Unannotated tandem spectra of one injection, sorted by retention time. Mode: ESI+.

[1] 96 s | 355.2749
# Dominant, > 25 %
111.043 / 125.145 / 174.951 / 215.948 / 222.149 / 225.995 / 230.919 / 245.116 / 279.117 / 279.195 / 316.226 / 321.080 / 336.257 / 349.225

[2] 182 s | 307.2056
# Dominant, > 25 %
137.008 / 154.000 / 185.130 / 209.116 / 210.115 / 221.108 / 223.118 / 289.204 / 305.139
# Intermediate, 5–25 %
153.021 / 205.111 / 225.117 / 239.113 / 305.165

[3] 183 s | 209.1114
# Dominant, > 25 %
209.114
# Intermediate, 5–25 %
133.091 / 140.041 / 146.032 / 147.994 / 149.027 / 149.095 / 151.073 / 165.111 / 167.037 / 192.981 / 202.978 / 207.052 / 207.096

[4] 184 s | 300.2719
# Dominant, > 25 %
140.144 / 171.136 / 184.143 / 217.046 / 217.125 / 219.098 / 225.116 / 230.089 / 235.166 / 240.990 / 257.243 / 261.170 / 275.246 / 298.311

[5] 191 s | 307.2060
# Dominant, > 25 %
121.014 / 223.120 / 224.117 / 239.114 / 289.199
# Intermediate, 5–25 %
137.009 / 138.007 / 153.005 / 171.016 / 205.106 / 207.104 / 221.105 / 290.203 / 305.136

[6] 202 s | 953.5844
# Dominant, > 25 %
488.296
# Intermediate, 5–25 %
176.116 / 217.078 / 337.263 / 489.300 / 490.306 / 613.192 / 641.985 / 747.056 / 806.149 / 864.487 / 894.494 / 912.814 / 932.653

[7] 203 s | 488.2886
# Dominant, > 25 %
413.266 / 470.288 / 471.289 / 485.781
# Intermediate, 5–25 %
171.118 / 328.140 / 341.792 / 371.452 / 396.305 / 414.279 / 415.272 / 424.768 / 431.306 / 438.758

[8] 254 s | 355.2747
# Dominant, > 25 %
107.964 / 125.100 / 133.983 / 139.036 / 155.148 / 212.197 / 245.076 / 277.173 / 279.196 / 284.992 / 296.966 / 297.028 / 331.303 / 353.269

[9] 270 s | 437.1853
# Dominant, > 25 %
125.134 / 137.131 / 201.131 / 308.865 / 311.164 / 325.252 / 348.102 / 351.031 / 352.917 / 353.036 / 358.106 / 372.393 / 373.812 / 420.795

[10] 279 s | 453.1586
# Dominant, > 25 %
157.088 / 192.177 / 227.190 / 286.136 / 451.207

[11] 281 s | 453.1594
# Dominant, > 25 %
219.864 / 370.881 / 391.971

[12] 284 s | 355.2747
# Dominant, > 25 %
101.041 / 135.055 / 157.925 / 159.115 / 288.928 / 313.296 / 323.030 / 327.903 / 331.305 / 333.138 / 353.179 / 353.216 / 353.267 / 353.301

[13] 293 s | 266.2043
# Dominant, > 25 %
122.060 / 135.119 / 137.095 / 191.150 / 201.167 / 203.137 / 210.900 / 223.212 / 226.054 / 236.095 / 239.108 / 242.143 / 251.006 / 255.208

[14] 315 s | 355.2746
# Dominant, > 25 %
140.034 / 215.144 / 226.950 / 279.190 / 284.291 / 288.926 / 315.293 / 318.858 / 331.298 / 333.167 / 333.872 / 335.905 / 353.234 / 353.654

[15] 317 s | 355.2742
# Dominant, > 25 %
276.943 / 288.918 / 311.150 / 313.293 / 313.318 / 313.739 / 313.887 / 331.310 / 332.312 / 336.255 / 337.248 / 338.880 / 350.323 / 353.264

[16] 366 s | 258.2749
# Dominant, > 25 %
258.279
# Intermediate, 5–25 %
76.004 / 107.083 / 124.087 / 134.946 / 141.142 / 163.150 / 180.984 / 181.964 / 215.144 / 243.141 / 252.955 / 256.262 / 256.299

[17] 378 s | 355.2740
# Dominant, > 25 %
313.293 / 331.304 / 332.308 / 349.309
# Intermediate, 5–25 %
111.064 / 135.060 / 165.072 / 166.983 / 183.062 / 187.145 / 296.284 / 301.681 / 314.294 / 353.263

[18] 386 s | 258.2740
# Dominant, > 25 %
97.063 / 147.049 / 179.962 / 188.982 / 189.169 / 201.202 / 217.143 / 240.052 / 240.231 / 240.264 / 241.899 / 250.736 / 256.262 / 256.301

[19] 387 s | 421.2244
# Dominant, > 25 %
203.052 / 252.172 / 253.023 / 288.926 / 311.253 / 321.146 / 322.887 / 334.994 / 335.880 / 357.964 / 362.740 / 372.839 / 385.215 / 418.769

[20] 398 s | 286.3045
# Dominant, > 25 %
117.092 / 118.098 / 142.019 / 146.022 / 207.065 / 215.101 / 229.132 / 237.063 / 267.239 / 271.174 / 284.296
# Intermediate, 5–25 %
220.938

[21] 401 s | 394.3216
# Dominant, > 25 %
98.007 / 140.139 / 250.915 / 285.016 / 293.134 / 300.907 / 310.946 / 318.748 / 327.218 / 349.288 / 353.998 / 355.888 / 377.182 / 392.207

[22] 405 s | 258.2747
# Dominant, > 25 %
256.260 / 256.300
# Intermediate, 5–25 %
88.862 / 109.921 / 135.055 / 147.113 / 175.001 / 178.989 / 180.986 / 190.985 / 196.989 / 237.109 / 249.064 / 256.131

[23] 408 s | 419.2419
# Dominant, > 25 %
127.150 / 158.962 / 177.115 / 221.141 / 231.085 / 235.203 / 239.937 / 246.117 / 280.898 / 348.923 / 370.876 / 386.281 / 416.229 / 416.754

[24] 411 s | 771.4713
# Dominant, > 25 %
82.885 / 158.959 / 226.954 / 229.126 / 249.140 / 313.281 / 331.139 / 430.915 / 489.368 / 517.504 / 544.804 / 646.274 / 677.932 / 702.707

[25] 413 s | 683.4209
# Dominant, > 25 %
115.080 / 184.111 / 199.100 / 245.104 / 353.285 / 353.911 / 363.172 / 378.839 / 386.877 / 594.835 / 597.316 / 607.106 / 667.510 / 681.092

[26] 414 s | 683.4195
# Dominant, > 25 %
121.099 / 163.112 / 165.090 / 199.081 / 218.083 / 226.951 / 292.225 / 353.280 / 377.167 / 385.199 / 478.847 / 507.322 / 652.462 / 668.050

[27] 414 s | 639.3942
# Dominant, > 25 %
156.079 / 157.105 / 163.119 / 227.196 / 228.130 / 273.127 / 287.141 / 291.141 / 357.128 / 359.238 / 391.195 / 468.053 / 551.664 / 553.309

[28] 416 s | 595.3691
# Dominant, > 25 %
187.091 / 200.105 / 214.121 / 272.851 / 288.941 / 339.295 / 404.262 / 417.722 / 441.352 / 480.772 / 509.269 / 510.271 / 567.331 / 592.023

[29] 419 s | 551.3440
# Dominant, > 25 %
145.107 / 158.965 / 220.930 / 235.127 / 325.277 / 386.795 / 415.739 / 456.835 / 465.247 / 483.237 / 527.006 / 528.492 / 548.393 / 549.339

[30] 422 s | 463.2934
# Dominant, > 25 %
135.052 / 154.059 / 156.078 / 186.084 / 187.943 / 188.053 / 209.011 / 214.934 / 215.091 / 337.158 / 377.188 / 419.173 / 437.338

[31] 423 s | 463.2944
# Dominant, > 25 %
141.055 / 158.969 / 186.087 / 188.069 / 270.292 / 315.175 / 337.158 / 337.193 / 377.185 / 381.205 / 403.165 / 412.292 / 419.191 / 458.162

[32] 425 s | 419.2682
# Dominant, > 25 %
125.058 / 171.058 / 224.933 / 306.902 / 311.255 / 333.167 / 334.170 / 350.892 / 372.250 / 375.256 / 384.281 / 391.076 / 391.234 / 400.851

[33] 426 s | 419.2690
# Dominant, > 25 %
105.017 / 142.066 / 171.060 / 179.959 / 215.825 / 242.199 / 246.158 / 305.242 / 316.262 / 325.848 / 332.706 / 353.283 / 391.660 / 403.238

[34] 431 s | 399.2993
# Dominant, > 25 %
397.294
# Intermediate, 5–25 %
119.085 / 135.083 / 175.958 / 263.130 / 270.319 / 286.314 / 287.985 / 311.000 / 352.865 / 353.171 / 366.670 / 378.274 / 397.234

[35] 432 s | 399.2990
# Dominant, > 25 %
111.047 / 119.086 / 199.151 / 209.112 / 241.952 / 273.160 / 295.046 / 339.060 / 357.143 / 397.174 / 397.292
# Intermediate, 5–25 %
91.052

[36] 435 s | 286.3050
# Dominant, > 25 %
113.061 / 135.054 / 159.134 / 171.141 / 203.023 / 232.109 / 235.885 / 243.775 / 251.129 / 259.012 / 266.286 / 268.303 / 284.298 / 284.330

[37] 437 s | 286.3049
# Dominant, > 25 %
55.018 / 135.083 / 146.121 / 155.963 / 182.080 / 235.124 / 238.905 / 241.212 / 257.158 / 266.250 / 268.313 / 274.158 / 284.295 / 284.326

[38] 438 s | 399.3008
# Dominant, > 25 %
397.295
# Intermediate, 5–25 %
111.047 / 119.086 / 158.967 / 175.977 / 207.098 / 243.934 / 254.141 / 285.168 / 290.995 / 353.950 / 359.291 / 377.233 / 397.200

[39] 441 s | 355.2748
# Dominant, > 25 %
313.293 / 331.303 / 332.303
# Intermediate, 5–25 %
99.062 / 129.075 / 131.088 / 288.923 / 295.279 / 314.295 / 317.289 / 322.254 / 333.307 / 349.310 / 350.320

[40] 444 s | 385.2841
# Dominant, > 25 %
131.162 / 174.057 / 204.066 / 270.316 / 295.220 / 305.123 / 309.257 / 315.236 / 317.157 / 324.318 / 351.299 / 354.110 / 361.205 / 383.272

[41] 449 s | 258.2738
# Dominant, > 25 %
95.088 / 139.996 / 150.051 / 167.943 / 168.145 / 178.986 / 189.161 / 195.141 / 207.172 / 216.105 / 218.903 / 235.008 / 256.263 / 256.303

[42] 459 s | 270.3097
# Dominant, > 25 %
109.103 / 113.112 / 136.951 / 138.090 / 141.164 / 157.085 / 158.964 / 160.131 / 162.982 / 209.927 / 212.090 / 214.135 / 223.848 / 226.129

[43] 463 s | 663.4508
# Dominant, > 25 %
226.954 / 227.131 / 235.131 / 252.969 / 277.106 / 288.910 / 319.054 / 339.218 / 350.897 / 379.925 / 411.054 / 532.242 / 569.453 / 571.845

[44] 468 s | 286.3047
# Dominant, > 25 %
170.863 / 174.036 / 250.086 / 284.292 / 284.329
# Intermediate, 5–25 %
159.004 / 191.174 / 220.936 / 224.905 / 233.132 / 242.121 / 244.976 / 252.095 / 260.812

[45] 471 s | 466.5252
# Dominant, > 25 %
136.056 / 219.109 / 221.144 / 229.000 / 242.930 / 265.958 / 324.154 / 353.260 / 354.657 / 360.903 / 384.277 / 404.361 / 408.024 / 431.282

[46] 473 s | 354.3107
# Dominant, > 25 %
313.293 / 331.303 / 332.303
# Intermediate, 5–25 %
111.120 / 113.078 / 129.074 / 145.103 / 147.084 / 295.278 / 311.271 / 314.294 / 315.280 / 333.306 / 349.313

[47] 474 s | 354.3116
# Dominant, > 25 %
313.294 / 331.302 / 332.307
# Intermediate, 5–25 %
111.063 / 129.077 / 226.953 / 288.921 / 295.282 / 314.291 / 333.310 / 349.319 / 351.344 / 352.188 / 352.327

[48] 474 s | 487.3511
# Dominant, > 25 %
487.358
# Intermediate, 5–25 %
143.081 / 156.943 / 171.118 / 200.976 / 201.967 / 278.887 / 282.314 / 369.288 / 376.900 / 380.856 / 441.874 / 454.286 / 485.113

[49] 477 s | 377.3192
# Dominant, > 25 %
133.088 / 195.124
# Intermediate, 5–25 %
117.090 / 133.041 / 141.171 / 151.104 / 177.114 / 196.127 / 263.136 / 277.119 / 278.280 / 288.019 / 363.267 / 375.289

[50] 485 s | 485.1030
# Dominant, > 25 %
146.923 / 230.281 / 281.125 / 288.920 / 301.069 / 359.286 / 363.182 / 461.277 / 464.811 / 482.306 / 482.808 / 483.297 / 483.342 / 483.432

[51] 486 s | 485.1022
# Dominant, > 25 %
120.100 / 169.085 / 214.922 / 220.933 / 264.117 / 338.740 / 351.149 / 368.813 / 370.895 / 410.822 / 420.130 / 482.299 / 482.754 / 482.812

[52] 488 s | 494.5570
# Dominant, > 25 %
220.933 / 226.953 / 242.177 / 270.321 / 288.923 / 289.925 / 290.927 / 350.892 / 367.241 / 413.805 / 438.237 / 453.212 / 486.821 / 492.332

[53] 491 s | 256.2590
# Dominant, > 25 %
98.963 / 100.076 / 114.138 / 125.136 / 135.116 / 149.131 / 161.868 / 188.977 / 189.228 / 205.005 / 221.170 / 224.155 / 225.836 / 227.121

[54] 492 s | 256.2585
# Dominant, > 25 %
106.144 / 116.103 / 123.065 / 125.096 / 130.132 / 156.079 / 169.984 / 172.174 / 192.017 / 219.182 / 239.031 / 239.268 / 243.159 / 254.147

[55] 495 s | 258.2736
# Dominant, > 25 %
256.263
# Intermediate, 5–25 %
66.035 / 99.116 / 109.103 / 116.105 / 130.132 / 139.986 / 178.986 / 179.988 / 181.956 / 225.026 / 237.934 / 240.269 / 254.951

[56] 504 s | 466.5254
# Dominant, > 25 %
124.081 / 135.055 / 137.063 / 140.085 / 189.086 / 226.947 / 239.151 / 242.931 / 302.227 / 353.266 / 354.260 / 390.306 / 417.246 / 463.782

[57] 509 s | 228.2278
# Dominant, > 25 %
185.124 / 187.960 / 203.138 / 204.139 / 212.146 / 221.147
# Intermediate, 5–25 %
112.115 / 113.966 / 134.962 / 145.953 / 176.121 / 186.122 / 195.135 / 222.153

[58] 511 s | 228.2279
# Dominant, > 25 %
90.985 / 146.957 / 150.979 / 187.134 / 194.130 / 196.126 / 210.225 / 212.140 / 221.150
# Intermediate, 5–25 %
105.099 / 145.006 / 149.078 / 153.852 / 199.129

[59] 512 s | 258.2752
# Dominant, > 25 %
139.986 / 141.126 / 179.820 / 180.992 / 189.163 / 190.987 / 213.077 / 228.103 / 235.167 / 250.168 / 256.106 / 256.224 / 256.266 / 256.297

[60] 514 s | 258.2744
# Dominant, > 25 %
256.266
# Intermediate, 5–25 %
118.962 / 171.113 / 188.992 / 189.064 / 197.903 / 203.012 / 220.133 / 221.147 / 223.135 / 226.156 / 240.273 / 256.182 / 256.305

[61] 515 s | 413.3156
# Dominant, > 25 %
125.058 / 202.047 / 264.192 / 265.044 / 283.229 / 304.265 / 354.285 / 369.044 / 371.162 / 381.253 / 389.104 / 389.179 / 390.464 / 396.326

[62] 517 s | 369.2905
# Dominant, > 25 %
213.013 / 222.140 / 331.252 / 346.159 / 347.264 / 349.307 / 350.793 / 358.186 / 359.274 / 359.774 / 360.794 / 366.273 / 366.411 / 366.910

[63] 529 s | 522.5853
# Dominant, > 25 %
158.970 / 187.148 / 219.139 / 226.953 / 235.140 / 239.253 / 253.092 / 270.317 / 272.184 / 287.127 / 294.807 / 378.719 / 386.666 / 393.202

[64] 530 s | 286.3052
# Dominant, > 25 %
284.297
# Intermediate, 5–25 %
134.953 / 144.105 / 187.175 / 219.116 / 220.925 / 226.220 / 229.163 / 233.124 / 238.952 / 253.200 / 260.148 / 268.298 / 284.224

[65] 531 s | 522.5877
# Dominant, > 25 %
159.078 / 217.093 / 248.055 / 269.214 / 299.277 / 364.151 / 412.212 / 451.284 / 467.270 / 481.113 / 488.330 / 515.672 / 520.343 / 520.576

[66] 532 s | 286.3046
# Dominant, > 25 %
284.297
# Intermediate, 5–25 %
105.029 / 116.110 / 150.059 / 158.965 / 172.172 / 220.937 / 236.130 / 250.166 / 258.056 / 268.302 / 269.309 / 283.078 / 284.329

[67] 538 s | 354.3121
# Dominant, > 25 %
313.291 / 331.303
# Intermediate, 5–25 %
99.062 / 101.040 / 111.064 / 129.073 / 131.091 / 295.281 / 296.280 / 313.354 / 314.292 / 332.305 / 333.302 / 349.313

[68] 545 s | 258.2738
# Dominant, > 25 %
95.090 / 139.993 / 142.126 / 149.061 / 162.860 / 185.111 / 188.990 / 190.976 / 218.065 / 220.032 / 220.195 / 229.132 / 256.264 / 256.298

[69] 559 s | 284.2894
# Dominant, > 25 %
102.090 / 127.146 / 149.148 / 200.057 / 211.004 / 216.920 / 217.002 / 226.132 / 239.013 / 247.140 / 251.192 / 268.274 / 274.171 / 282.279

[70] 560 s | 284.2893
# Dominant, > 25 %
102.094 / 111.114 / 203.180 / 211.088 / 224.144 / 238.251 / 242.249 / 243.157 / 247.162 / 253.130 / 256.259 / 264.141 / 268.304 / 282.101

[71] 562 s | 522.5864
# Dominant, > 25 %
185.095 / 186.136 / 205.116 / 221.114 / 249.118 / 267.128 / 270.320 / 288.911 / 289.134 / 321.319 / 456.422 / 468.234 / 481.352 / 519.847

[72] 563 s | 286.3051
# Dominant, > 25 %
284.295 / 284.325
# Intermediate, 5–25 %
96.088 / 129.081 / 150.139 / 187.088 / 203.236 / 240.227 / 243.166 / 245.035 / 268.197 / 270.282 / 279.263 / 283.975

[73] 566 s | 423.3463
# Dominant, > 25 %
423.343
# Intermediate, 5–25 %
135.043 / 183.110 / 184.892 / 215.182 / 391.214 / 405.364 / 421.252

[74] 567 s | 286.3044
# Dominant, > 25 %
284.295
# Intermediate, 5–25 %
187.161 / 268.298 / 276.039 / 284.331

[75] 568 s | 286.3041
# Dominant, > 25 %
105.070 / 109.065 / 233.926 / 265.877 / 268.296 / 284.292

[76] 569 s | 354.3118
# Dominant, > 25 %
313.291 / 331.303 / 332.307
# Intermediate, 5–25 %
101.041 / 113.076 / 131.088 / 147.083 / 167.178 / 261.228 / 295.282 / 296.283 / 314.292 / 333.306 / 349.312

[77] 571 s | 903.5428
# Dominant, > 25 %
190.108 / 473.238 / 591.250 / 825.534 / 826.527 / 885.553 / 886.545 / 887.556
# Intermediate, 5–25 %
226.950 / 333.145 / 485.237 / 486.193 / 835.560 / 901.529

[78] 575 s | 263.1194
# Dominant, > 25 %
185.903 / 212.144 / 219.865 / 250.172 / 261.023 / 261.134
# Intermediate, 5–25 %
135.047 / 142.984 / 165.103 / 180.988 / 185.123 / 205.082 / 233.151 / 259.276

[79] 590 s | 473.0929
# Dominant, > 25 %
471.108
# Intermediate, 5–25 %
116.053 / 172.117 / 471.333
# Minor, ≤ 5 %
268.026 / 286.037

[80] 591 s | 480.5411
# Dominant, > 25 %
243.279 / 256.263 / 256.298 / 257.306 / 294.210 / 447.080 / 477.319 / 478.503 / 478.547

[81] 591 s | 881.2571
# Dominant, > 25 %
471.106 / 472.106 / 473.106
# Intermediate, 5–25 %
118.053 / 172.115 / 226.957 / 242.935 / 269.018 / 430.904 / 470.064 / 474.105 / 475.107 / 476.088 / 522.603

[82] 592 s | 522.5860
# Dominant, > 25 %
184.884 / 250.100 / 270.163 / 270.316 / 271.324 / 320.867 / 366.225 / 389.290 / 456.838 / 473.721 / 515.660 / 519.834 / 520.582 / 520.694

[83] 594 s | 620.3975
# Dominant, > 25 %
160.006 / 173.061 / 263.234 / 271.147 / 376.134 / 424.256 / 453.425 / 566.895 / 592.394 / 605.630 / 617.568 / 618.003 / 618.065 / 618.585

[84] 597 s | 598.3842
# Dominant, > 25 %
133.165 / 159.036 / 227.063 / 232.249 / 244.064 / 274.304 / 358.442 / 363.099 / 392.358 / 540.522 / 563.142 / 587.694 / 591.568 / 596.201

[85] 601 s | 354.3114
# Dominant, > 25 %
98.098 / 99.110 / 100.112 / 101.090 / 111.113 / 113.133 / 127.155 / 131.149 / 145.170 / 147.152 / 187.096 / 241.229 / 262.297 / 314.194

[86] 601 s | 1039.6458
# Dominant, > 25 %
172.168 / 203.090 / 217.089 / 227.066 / 263.259 / 295.075 / 377.403 / 431.132 / 486.560 / 519.615 / 562.701 / 765.786 / 783.811 / 784.816

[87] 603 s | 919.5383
# Dominant, > 25 %
591.543 / 592.548 / 677.625
# Intermediate, 5–25 %
227.063 / 477.482 / 503.474 / 504.499 / 531.501 / 559.507 / 564.532 / 659.604 / 661.639 / 678.627 / 832.944

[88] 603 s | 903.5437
# Dominant, > 25 %
194.801 / 227.059 / 503.502 / 531.483 / 591.543 / 592.554 / 809.909 / 825.931 / 826.939 / 854.960 / 885.973 / 886.974 / 887.985 / 901.975

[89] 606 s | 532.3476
# Dominant, > 25 %
177.207 / 201.089 / 269.755 / 281.244 / 298.298 / 305.316 / 330.411 / 368.395 / 395.383 / 449.404 / 465.436 / 491.371 / 506.799 / 530.641

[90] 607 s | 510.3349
# Dominant, > 25 %
508.821
# Intermediate, 5–25 %
177.198 / 215.893 / 288.941 / 295.074 / 323.976 / 346.970 / 362.382 / 374.903 / 397.414 / 428.446 / 481.526 / 491.502 / 508.621

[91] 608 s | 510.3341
# Dominant, > 25 %
508.823
# Intermediate, 5–25 %
133.155 / 232.746 / 263.290 / 265.287 / 361.174 / 373.888 / 380.459 / 426.039 / 492.664 / 493.176 / 499.587 / 507.611 / 508.616

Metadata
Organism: Cyanobacteria
Instrument: maXis
Preparation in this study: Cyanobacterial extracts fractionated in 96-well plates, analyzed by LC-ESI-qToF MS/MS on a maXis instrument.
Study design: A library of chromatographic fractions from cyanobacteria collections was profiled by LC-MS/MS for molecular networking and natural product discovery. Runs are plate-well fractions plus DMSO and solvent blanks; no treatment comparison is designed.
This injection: method: LC-ESI-qToF MS/MS, maXis
Title: Cyanobacteria
